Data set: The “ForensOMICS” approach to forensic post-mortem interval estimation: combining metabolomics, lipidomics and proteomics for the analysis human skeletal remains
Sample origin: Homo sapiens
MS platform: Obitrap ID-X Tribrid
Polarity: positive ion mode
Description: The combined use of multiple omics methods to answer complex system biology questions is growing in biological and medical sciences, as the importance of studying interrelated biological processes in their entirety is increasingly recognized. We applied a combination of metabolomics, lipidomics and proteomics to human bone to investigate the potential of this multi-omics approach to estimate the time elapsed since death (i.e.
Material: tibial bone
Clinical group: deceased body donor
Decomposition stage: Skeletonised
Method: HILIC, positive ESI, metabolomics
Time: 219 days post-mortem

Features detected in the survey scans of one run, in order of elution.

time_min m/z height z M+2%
8.48 673.4950 4.3e4 - -
8.48 508.4560 4.3e4 - -
8.48 640.5346 4.2e4 - -
8.48 491.8746 4.1e4 - -
8.48 964.7125 3.9e4 - -
8.48 186.9804 3.6e4 - -
8.49 704.0075 2.7e5 2 -
8.49 637.9683 2.6e5 - -
8.49 388.2538 2.6e5 - -
8.49 623.4510 2.0e5 - -
8.49 770.0469 1.9e5 2 -
8.49 549.9163 1.8e5 - -
8.49 645.9662 1.7e5 - -
8.49 579.4247 1.7e5 - -
8.49 344.2273 1.7e5 - -
8.49 748.5351 1.3e5 - -
8.49 372.2589 1.3e5 - -
8.49 755.5293 1.2e5 2 -
8.49 416.2848 1.2e5 - -
8.49 643.4045 1.1e5 2 -
8.49 537.6752 1.0e5 - -
8.49 948.7168 9.9e4 - -
8.49 687.4305 9.8e4 - -
8.49 696.4356 9.3e4 - -
8.49 860.6642 8.2e4 1 -
8.49 522.9999 7.7e4 - -
8.49 582.0357 7.3e4 - -
8.49 792.5608 7.3e4 - -
8.49 814.5747 7.1e4 - -
8.49 433.2830 7.1e4 - -
8.49 423.2745 7.0e4 - -
8.49 822.0689 6.6e4 - -
8.49 876.6594 6.1e4 - -
8.49 799.5550 5.9e4 2 -
8.49 784.4884 5.7e4 - -
8.49 816.6383 5.7e4 - -
8.49 863.5350 5.3e4 - -
8.49 684.5600 5.3e4 - -
8.49 728.5867 5.3e4 - -
8.49 775.9845 5.2e4 - -
8.49 533.3395 5.0e4 - -
8.49 305.1563 4.9e4 - -
8.49 184.1221 4.7e4 - -
8.49 511.3257 4.6e4 - -
8.49 731.9584 4.6e4 - -
8.49 880.1107 4.6e4 - -
8.49 682.9976 4.5e4 - -
8.49 712.5066 4.4e4 - -
8.49 445.2873 4.4e4 - -
8.49 727.0244 4.2e4 - -
8.49 425.3103 3.9e4 - -
8.49 607.4559 3.9e4 2 -
8.49 640.4039 3.8e4 - -
8.49 607.4278 3.8e4 - -
8.49 298.1853 3.6e4 - -
8.50 553.7238 3.9e4 - -
8.52 578.0771 4.5e4 3 -
8.53 748.0333 2.0e5 - -
8.53 667.4774 2.0e5 - -
8.53 535.3989 1.4e5 - -
8.53 836.0857 8.6e4 - -
8.53 778.0440 7.2e4 - -
8.53 599.3782 7.0e4 - -
8.53 709.9454 6.4e4 - -
8.53 526.4299 5.7e4 - -
8.53 820.0115 5.1e4 - -
8.53 200.1388 5.0e4 - -
8.53 577.3655 5.0e4 - -
8.53 879.6104 4.9e4 - -
8.53 565.3604 4.9e4 - -
8.53 420.4041 4.5e4 - -
8.53 596.7111 4.5e4 - -
8.53 478.9738 4.3e4 - -
8.53 629.4688 4.2e4 - -
8.53 622.1037 4.1e4 - -
8.53 866.0956 3.8e4 - -
8.53 651.4826 3.6e4 - -
8.56 203.1384 4.9e4 - -
8.59 132.0764 4.1e4 - -
8.60 152.0563 4.0e4 - -
8.60 306.0802 3.9e4 - -
8.60 229.1540 3.9e4 - -
8.62 130.0859 5.3e4 - -
8.64 265.1111 1.8e5 1 -
8.64 125.9858 9.1e4 - -
8.65 342.2124 4.3e4 - -
8.66 155.0811 3.9e4 - -
8.67 171.0759 5.2e4 - -
8.67 360.1248 4.1e4 - -
8.68 299.1341 2.4e5 1 -
8.68 146.0920 2.3e5 - -
8.68 361.2188 1.4e5 1 -
8.68 354.1167 4.7e4 - -
8.68 396.1014 4.6e4 - -
8.68 128.0814 4.5e4 - -
8.68 385.1714 4.3e4 - -
8.68 129.0655 3.8e4 - -
8.69 241.1539 2.3e5 1 -
8.69 159.1123 1.1e5 - -
8.69 374.2143 8.6e4 - -
8.69 538.0095 5.1e4 - -
8.69 172.1075 4.5e4 - -
8.69 756.5322 4.3e4 - -
8.69 949.7196 4.0e4 - -
8.69 554.0577 3.8e4 - -
8.70 173.4609 5.7e4 - -
8.71 113.1069 1.6e5 - -
8.72 170.1170 6.6e4 - -
8.72 156.1014 4.8e4 - -
8.72 163.0860 4.0e4 - -
8.72 483.8774 3.8e4 - -
8.72 858.5993 3.7e4 - -
8.73 139.9874 1.0e5 - -
8.73 140.9953 4.8e4 - -
8.74 138.0543 9.4e4 - -
8.75 126.0545 2.0e5 1 -
8.75 339.2020 3.9e4 - -
8.76 138.0545 1.8e5 - -
8.78 286.1212 1.1e5 - -
8.79 126.0545 2.1e5 - -
8.79 400.1822 4.7e4 - -
8.79 257.1600 3.7e4 - -
8.82 220.9339 5.5e4 - -
8.82 708.5095 4.6e4 - -
8.82 592.4179 4.5e4 - -
8.83 298.0824 7.3e4 - -
8.84 242.1492 4.7e4 - -
8.85 117.1382 2.1e5 - -
8.85 139.1225 1.0e5 - -
8.85 143.9585 6.4e4 - -
8.86 272.1597 5.1e4 - -
8.89 216.9221 1.5e5 - -
8.89 218.9191 4.5e4 - -
8.89 356.9088 4.2e4 - -
8.89 164.9200 3.9e4 - -
8.90 281.9038 1.4e5 - -
8.90 349.8914 9.3e4 - -
8.90 306.8933 7.6e4 - -
8.91 624.8455 1.2e5 - -
8.91 420.8844 1.1e5 - -
8.91 556.8581 9.0e4 - -
8.91 760.8200 7.6e4 - -
8.91 352.8970 6.7e4 - -
8.91 689.8272 5.8e4 - -
8.91 964.7817 5.6e4 - -
8.91 896.7939 4.4e4 - -
8.91 832.6331 4.0e4 - -
8.91 226.9384 3.7e4 - -
8.92 132.1015 2.6e5 - -
8.92 299.1818 1.2e5 - -
8.92 305.1562 1.1e5 - -
8.92 969.7958 5.4e4 - -
8.92 173.4587 5.0e4 - -
8.92 422.8817 3.8e4 - -
8.92 833.8205 3.6e4 1 -
8.93 170.0919 4.5e4 - -
8.94 216.1448 1.4e5 - -
8.94 639.9443 4.0e4 2 -
8.94 867.8142 3.8e4 - -
8.95 975.3120 1.6e5 - -
8.95 907.3246 1.3e5 2 -
8.95 771.3502 9.1e4 - -
8.95 323.1681 4.8e4 - -
8.96 140.0677 8.6e4 - -
8.96 117.0767 6.6e4 - -
8.96 287.1817 6.0e4 - -
8.96 309.1524 5.4e4 - -
8.96 131.0811 5.2e4 - -
8.96 668.8681 4.8e4 - -
8.96 477.2424 4.2e4 - -
8.97 167.0786 1.8e5 - -
8.97 393.2092 1.3e5 - -
8.97 805.3438 1.3e5 2 -
8.97 349.1826 1.2e5 - -
8.97 481.2609 1.1e5 - -
8.97 222.1329 7.5e4 - -
8.98 736.8552 2.3e5 1 -
8.98 217.1041 1.9e5 - -
8.98 941.3181 1.7e5 - -
8.98 873.3306 1.5e5 - -
8.98 173.4622 1.4e5 - -
8.98 839.3370 1.3e5 2 -
8.98 437.2348 1.3e5 - -
8.98 261.1301 1.2e5 - -
8.98 173.0779 9.1e4 - -
8.98 214.1292 8.2e4 - -
8.98 123.0548 7.7e4 - -
8.98 525.2866 7.5e4 1 -
8.98 569.3127 6.5e4 - -
8.98 253.1264 6.3e4 - -
8.98 737.3569 6.2e4 2 -
8.98 901.8082 5.6e4 - -
8.98 750.5104 5.3e4 - -
8.98 407.1530 5.3e4 - -
8.98 613.3386 4.9e4 - -
8.98 825.8016 4.7e4 - -
8.98 385.1714 4.6e4 - -
8.98 661.9575 4.5e4 - -
8.98 265.1264 4.4e4 - -
8.98 161.1028 4.1e4 - -
